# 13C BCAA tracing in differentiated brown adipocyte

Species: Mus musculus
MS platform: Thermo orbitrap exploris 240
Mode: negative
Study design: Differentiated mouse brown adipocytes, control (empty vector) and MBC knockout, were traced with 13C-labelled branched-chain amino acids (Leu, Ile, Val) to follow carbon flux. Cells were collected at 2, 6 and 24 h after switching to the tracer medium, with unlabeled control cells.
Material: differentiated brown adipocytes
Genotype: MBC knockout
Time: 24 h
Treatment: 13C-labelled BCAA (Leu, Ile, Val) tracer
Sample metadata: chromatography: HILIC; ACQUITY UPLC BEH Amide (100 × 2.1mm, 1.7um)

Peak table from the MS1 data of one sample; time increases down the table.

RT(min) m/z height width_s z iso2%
1.32 316.036 8.0e4 8 - -
1.33 160.974 2.5e5 15 - -
1.33 323.002 1.9e5 14 - -
1.33 164.002 1.8e5 12 - -
1.33 321.005 1.8e5 15 - -
1.33 340.118 1.4e5 9 - -
1.33 159.066 1.3e5 10 - -
1.33 135.085 1.3e5 15 - -
1.33 274.076 1.1e5 17 - -
1.33 558.957 1.0e5 4 - -
1.33 195.032 9.3e4 7 - -
1.33 135.971 9.3e4 26 - -
1.33 197.057 8.5e4 6 - -
1.33 287.945 8.3e4 5 - -
1.33 368.202 8.1e4 6 - -
1.33 190.962 7.3e4 6 - -
1.33 130.957 7.3e4 17 - -
1.35 277.149 7.5e5 13 - -
1.35 278.122 7.2e5 11 - -
1.35 124.972 6.2e5 41 - -
1.35 299.145 3.7e5 7 - -
1.35 211.059 2.3e5 13 - -
1.35 233.053 1.6e5 10 - -
1.35 290.969 1.4e5 19 - -
1.35 309.115 1.3e5 7 - -
1.35 361.244 1.2e5 6 - -
1.36 135.080 9.3e5 9 - -
1.36 137.080 8.9e5 14 - -
1.36 200.002 4.4e5 8 - -
1.36 135.082 3.2e5 8 - -
1.36 89.043 1.4e5 4 - -
1.36 279.109 1.4e5 13 - -
1.36 294.096 1.3e5 12 - -
1.36 172.958 1.1e5 11 - -
1.36 354.052 1.0e5 7 - -
1.36 283.113 9.1e4 5 - -
1.36 134.047 7.8e4 14 - -
1.36 116.080 7.3e4 8 - -
1.38 190.952 8.3e5 5 - -
1.38 220.054 7.4e5 11 - -
1.38 197.022 5.8e5 10 - -
1.38 297.129 4.7e5 4 - -
1.38 163.007 1.9e5 12 - -
1.38 251.114 1.7e5 11 - -
1.38 233.067 1.3e5 10 - -
1.38 223.021 9.6e4 9 - -
1.38 267.129 9.3e4 7 - -
1.38 180.030 7.4e4 6 - -
1.39 140.986 7.0e5 38 - -
1.39 158.977 3.8e5 16 - -
1.39 135.081 3.5e5 11 - -
1.39 206.962 3.4e5 17 - -
1.39 71.014 2.8e5 8 - -
1.39 287.995 1.9e5 48 - -
1.39 145.051 9.6e4 14 - -
1.41 161.046 7.0e5 9 - -
1.41 221.067 4.9e5 10 - -
1.41 224.041 3.5e5 9 - -
1.41 263.103 2.9e5 25 - -
1.41 282.110 2.8e5 9 - -
1.41 202.097 2.7e5 5 - -
1.41 247.918 1.3e5 7 - -
1.41 354.998 1.2e5 10 - -
1.41 354.005 1.2e5 9 - -
1.41 236.041 7.9e4 8 - -
1.41 238.011 6.9e4 10 - -
1.42 199.038 7.4e5 11 - -
1.42 201.035 2.6e5 10 - -
1.42 243.899 1.6e5 33 - -
1.42 338.986 1.1e5 9 - -
1.42 336.989 1.1e5 9 - -
1.42 90.028 8.9e4 18 - -
1.42 180.013 7.7e4 15 - -
1.42 416.905 7.6e4 17 - -
1.42 72.009 6.8e4 10 - -
1.44 115.077 8.1e5 16 - -
1.44 163.061 4.9e5 11 - -
1.44 199.019 2.2e5 9 - -
1.44 337.024 1.8e5 7 - -
1.44 178.016 1.8e5 17 - -
1.44 209.013 1.5e5 7 - -
1.44 117.047 1.2e5 15 - -
1.44 279.145 8.8e4 10 - -
1.44 289.160 8.7e4 4 - -
1.44 221.009 8.1e4 9 - -
1.44 305.877 7.6e4 16 - -
1.44 501.844 7.2e4 16 - -
1.45 351.004 9.7e5 10 1 73
1.45 333.995 7.6e5 20 - -
1.45 284.125 2.3e5 11 - -
1.45 357.014 1.5e5 12 - -
1.45 394.923 1.2e5 8 - -
1.45 381.051 9.8e4 11 - -
1.45 365.001 8.6e4 6 - -
1.46 71.014 2.9e5 5 - -
1.46 457.303 2.0e5 14 - -
1.46 326.981 1.6e5 18 - -
1.46 202.055 1.5e5 4 - -
1.46 363.004 1.2e5 10 - -
1.46 235.974 1.0e5 16 - -
1.46 120.042 9.9e4 17 - -
1.46 392.926 8.8e4 11 - -
1.46 258.086 8.2e4 13 - -
1.46 118.015 6.9e4 13 - -
1.48 310.991 3.2e5 8 - -
1.48 123.979 3.0e5 42 - -
1.48 292.931 2.1e5 16 - -
1.48 347.971 2.0e5 19 - -
1.48 83.025 8.5e4 20 - -
1.48 357.155 7.5e4 9 - -
1.48 149.061 7.5e4 10 - -
1.49 101.024 6.7e5 9 - -
1.49 116.035 1.5e5 73 - -
1.49 335.992 1.3e5 27 - -
1.49 235.985 1.2e5 10 - -
1.49 202.043 1.2e5 7 - -
1.49 487.093 7.7e4 10 - -
1.49 168.989 7.1e4 10 - -
1.51 308.994 5.0e5 8 - -
1.51 202.052 3.7e5 10 - -
1.51 188.941 2.7e5 4 - -
1.51 190.937 1.7e5 13 - -
1.51 349.968 1.5e5 19 - -
1.51 188.967 1.4e5 20 - -
1.51 207.005 1.4e5 6 - -
1.51 175.036 1.3e5 25 - -
1.51 190.962 1.2e5 22 - -
1.51 190.930 9.1e4 11 - -
1.51 315.072 7.8e4 10 - -
1.52 120.054 7.2e5 15 - -
1.52 165.056 2.4e5 11 - -
1.52 113.991 1.9e5 10 - -
1.52 202.047 1.3e5 10 - -
1.52 393.882 1.2e5 20 - -
1.52 201.906 1.2e5 38 - -
1.52 188.933 1.1e5 20 - -
1.52 268.941 9.6e4 21 - -
1.52 422.858 8.7e4 23 - -
1.52 75.064 7.0e4 22 - -
1.54 120.060 9.3e5 16 - -
1.54 151.007 7.9e5 11 - -
1.54 190.941 3.5e5 8 - -
1.54 120.061 3.2e5 15 - -
1.54 332.895 2.3e5 43 - -
1.54 296.994 1.5e5 19 - -
1.54 419.867 1.1e5 17 - -
1.54 135.921 8.1e4 29 - -
1.54 201.059 8.0e4 11 - -
1.54 632.802 7.9e4 19 - -
1.54 86.000 7.9e4 16 - -
1.55 190.955 1.0e6 10 - -
1.55 382.904 1.0e6 16 1 28
1.55 209.067 2.0e5 10 - -
1.55 225.964 1.4e5 30 - -
1.55 358.907 1.3e5 11 - -
1.55 418.120 1.2e5 14 - -
1.55 289.102 9.4e4 24 - -
1.55 293.898 9.3e4 17 - -
1.55 157.992 8.4e4 5 - -
1.57 188.946 9.7e5 14 - -
1.57 116.929 8.0e5 23 - -
1.57 614.831 2.5e5 18 - -
1.57 158.939 2.1e5 44 - -
1.57 87.045 1.4e5 22 - -
1.57 419.114 1.1e5 10 - -
1.57 124.980 1.1e5 40 - -
1.57 365.997 1.0e5 10 - -
1.57 439.057 7.9e4 3 - -
1.57 319.076 7.6e4 14 - -
1.58 418.863 6.8e5 18 - -
1.58 202.090 3.2e5 15 - -
1.58 379.914 2.3e5 17 - -
1.58 377.908 1.8e5 14 - -
1.58 121.061 1.5e5 28 - -
1.58 336.914 1.4e5 16 - -
1.58 334.917 1.3e5 18 - -
1.58 612.834 1.2e5 18 - -
1.58 346.225 1.2e5 14 - -
1.58 630.805 1.2e5 14 - -
1.58 80.965 1.1e5 20 - -
1.58 244.897 1.1e5 36 - -
1.58 333.001 1.0e5 22 - -
1.58 404.895 9.1e4 15 - -
1.58 285.943 9.1e4 14 - -
1.58 120.070 8.3e4 15 - -
1.58 121.088 7.7e4 6 - -
1.58 316.036 6.8e4 6 - -
1.59 202.061 6.7e5 15 - -
1.59 406.883 3.8e5 19 - -
1.59 118.050 3.7e5 30 - -
1.59 405.890 3.1e5 17 1 -
1.59 120.067 9.4e4 27 - -
1.59 249.911 9.3e4 21 - -
1.59 180.030 9.1e4 27 - -
1.59 115.037 8.0e4 11 - -
1.61 420.860 3.5e5 18 - -
1.61 368.012 2.7e5 10 - -
1.61 341.010 1.7e5 9 - -
1.61 296.975 1.4e5 18 - -
1.61 336.989 8.8e4 12 - -
